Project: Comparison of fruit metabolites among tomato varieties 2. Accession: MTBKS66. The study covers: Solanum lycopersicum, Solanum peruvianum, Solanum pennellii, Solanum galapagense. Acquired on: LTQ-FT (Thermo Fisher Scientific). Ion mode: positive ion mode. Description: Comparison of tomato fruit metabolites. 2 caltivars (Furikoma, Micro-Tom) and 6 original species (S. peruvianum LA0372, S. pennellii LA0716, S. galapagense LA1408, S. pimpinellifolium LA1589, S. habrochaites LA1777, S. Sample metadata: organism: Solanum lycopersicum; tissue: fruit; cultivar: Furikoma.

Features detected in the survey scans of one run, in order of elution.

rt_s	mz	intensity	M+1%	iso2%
605	596.563	1.2e4	-	-
605	287.222	7.1e3	-	-
605	769.099	6.4e3	-	-
605	172.170	5.4e3	-	-
605	630.997	4.1e3	-	-
607	596.062	3.6e4	-	-
607	238.092	1.6e4	-	-
607	423.017	1.5e4	-	-
607	786.142	1.3e4	-	-
607	604.048	9.0e3	87	-
607	1098.453	7.7e3	-	-
607	788.090	7.4e3	-	-
607	253.092	5.5e3	-	-
607	1170.196	4.6e3	-	-
607	906.910	4.5e3	-	-
609	230.990	1.8e4	-	-
609	234.063	1.7e4	-	-
609	619.057	1.3e4	-	-
609	266.233	1.1e4	-	-
609	599.058	1.1e4	-	-
609	793.073	6.7e3	-	-
609	602.050	4.7e3	-	-
611	438.981	3.5e4	-	-
611	207.159	1.5e4	-	-
611	703.093	5.9e3	-	-
613	906.428	2.4e4	92	-
613	1002.443	9.2e3	62	-
613	409.015	8.6e3	-	-
615	198.185	1.5e4	-	-
615	610.302	3.1e3	-	-
615	385.052	3.0e3	-	-
616	281.008	7.9e3	-	-
618	266.233	1.8e4	-	-
620	329.007	5.6e3	-	-
622	810.879	8.2e3	-	-
622	322.035	5.8e3	-	-
623	236.184	2.8e4	-	-
623	266.233	2.2e4	-	-
623	295.267	5.1e3	-	-
625	610.294	1.0e4	-	-
627	195.088	1.4e4	-	-
627	834.908	5.2e3	-	-
627	311.995	4.6e3	-	-
631	810.934	9.3e3	-	-
632	266.233	1.9e4	-	-
632	176.013	5.0e3	-	-
634	755.063	5.0e3	-	-
636	171.076	1.8e4	-	-
636	332.134	9.7e3	-	-
636	1146.752	9.7e3	-	-
636	170.081	9.3e3	-	-
638	541.281	8.8e3	-	-
638	470.357	5.0e3	-	-
638	810.947	2.7e3	-	-
642	259.092	1.6e4	-	-
642	607.264	6.8e3	-	-
642	1102.633	2.6e3	-	-
643	391.284	1.1e4	-	-
645	252.217	1.1e4	-	-
645	142.097	6.1e3	-	-
645	199.029	4.4e3	-	-
647	294.264	1.9e4	-	-
647	1147.755	5.5e3	-	-
649	236.184	3.2e4	-	-
649	1123.676	4.9e3	-	-
649	378.046	4.2e3	-	-
651	753.065	6.7e3	-	-
651	322.077	5.5e3	-	-
651	380.041	4.6e3	-	-
651	811.374	4.0e3	-	-
651	279.159	3.7e3	-	-
652	792.288	1.5e4	-	-
652	813.218	1.2e4	-	-
652	738.322	9.4e3	-	-
654	381.035	1.4e4	-	-
659	224.186	7.2e3	-	-
661	198.185	1.3e4	-	-
661	811.436	5.1e3	-	-
663	207.159	1.3e4	-	-
663	541.281	1.1e4	-	-
665	378.038	2.1e4	-	-
665	376.042	1.9e4	-	-
665	308.081	1.2e4	-	-
665	551.351	1.1e4	66	-
665	810.343	3.4e3	-	-
666	307.080	1.2e4	44	-
666	143.118	7.5e3	-	-
666	810.446	6.5e3	-	-
666	287.222	6.1e3	-	-
666	613.210	3.8e3	-	-
668	613.159	1.9e4	-	-
668	279.159	5.6e3	-	-
668	176.013	4.8e3	-	-
668	613.148	4.1e3	-	-
668	172.169	3.6e3	-	-
670	309.998	1.2e4	-	-
670	811.384	6.3e3	-	-
670	1102.664	4.0e3	-	-
672	198.186	1.2e4	-	-
672	553.262	6.4e3	-	-
